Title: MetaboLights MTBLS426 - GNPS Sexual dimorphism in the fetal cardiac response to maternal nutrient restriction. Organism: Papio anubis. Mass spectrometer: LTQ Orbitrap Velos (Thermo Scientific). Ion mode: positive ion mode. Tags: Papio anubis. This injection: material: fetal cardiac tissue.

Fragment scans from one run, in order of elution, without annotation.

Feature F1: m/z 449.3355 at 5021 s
strong (>30%): 141.0521 291.2649 389.2524 391.2908 431.3819
medium (5-30%): 85.0698 99.0688 100.1180 142.1669 143.1248 178.9018 277.2745 281.1756 288.6833 295.3180 307.3593 308.2709 309.3066 314.9120 333.2902 370.0847 372.2724 387.2039 392.2776 403.4644 407.2342 432.3611 440.5414

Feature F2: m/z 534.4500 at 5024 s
strong (>30%): 474.2114 475.4392 476.4097 516.5656 517.4611
medium (5-30%): 179.0804 227.2772 237.2548 238.2796 297.0863 349.2763 388.2239 389.2016 395.3530 406.2551 447.7932 449.3203 450.2358 453.2118 471.4069 472.4718 477.2116 483.0847 489.4493 491.4223 498.2972 499.6755 518.4643

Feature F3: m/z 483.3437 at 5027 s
strong (>30%): 423.4025 425.3710 466.5439
medium (5-30%): 213.1818 217.2025 255.2818 285.2416 293.3141 301.2856 319.3266 323.0738 325.2469 329.3216 330.3301 333.2012 343.2796 369.2512 395.4047 399.3282 401.1635 409.4788 422.4560 424.3096 426.5191 441.6656 447.3735 451.5050 474.8521

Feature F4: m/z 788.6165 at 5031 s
strong (>30%): 184.0244
medium (5-30%): 184.9304 729.7532 770.8244

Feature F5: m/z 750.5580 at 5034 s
strong (>30%): 390.4066 626.7652 732.7511
medium (5-30%): 361.3091 364.2869 609.7401 690.8934 707.6186 714.4733
weak (<5%): 387.4211 392.4277 540.7712 674.6413 689.9496 691.5682 692.5944 706.3311 733.5931

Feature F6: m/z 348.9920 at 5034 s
strong (>30%): 101.9261 109.1010 111.1070 112.0757 120.0565 292.8264

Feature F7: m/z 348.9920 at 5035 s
strong (>30%): 331.2754
medium (5-30%): 114.0816 119.0929 160.0788 179.0689 195.1830 203.2572 205.2130 231.1642 233.1971 235.2750 273.1155 275.1062 289.0916 291.2435 293.3449 304.2565 305.2738 306.1879 307.8506 322.3401 326.1536 327.7909 330.3078 332.2003 334.2454
weak (<5%): 107.0064 211.0365

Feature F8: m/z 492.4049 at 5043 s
strong (>30%): 270.3147 434.3780 435.4000 474.4212 475.5175
medium (5-30%): 168.0931 177.1290 192.1119 268.0232 288.2784 291.1493 362.4150 375.3361 386.2218 392.8026 405.0056 407.0394 413.1964 416.3728 432.4333 433.6976 445.7473 450.4659 451.3656 456.4561 460.3236 483.8600 484.5006

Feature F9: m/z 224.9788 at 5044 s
strong (>30%): 165.1239 179.1392 183.1809 197.1302 207.1947
medium (5-30%): 87.0901 126.1526 127.1717 155.1681 184.0485 206.1907

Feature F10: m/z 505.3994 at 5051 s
strong (>30%): 447.0339 487.5904
medium (5-30%): 209.2428 241.1199 319.2531 387.1942 401.4045 411.4570 421.0227 441.7048 444.3042 445.4139 447.7703 448.5291 469.3086 470.3174 488.5152 497.1719
weak (<5%): 282.2465 455.8242 461.9599 465.9727

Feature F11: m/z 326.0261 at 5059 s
strong (>30%): 266.0415 267.0251 308.3443
medium (5-30%): 101.0193 168.1493 182.0582 196.1061 217.1109 220.1313 256.0476 265.0656 272.2880 283.3315 284.2145 285.7013 290.2980 307.3148 309.2478
weak (<5%): 298.3638

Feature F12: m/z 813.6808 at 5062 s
strong (>30%): 184.0144 795.8911
medium (5-30%): 628.7026 673.7632 691.7446 753.8086 754.7731 755.8043 771.7721 794.9913 796.8445
weak (<5%): 557.6591 559.5599 728.4700 756.9881 768.5466
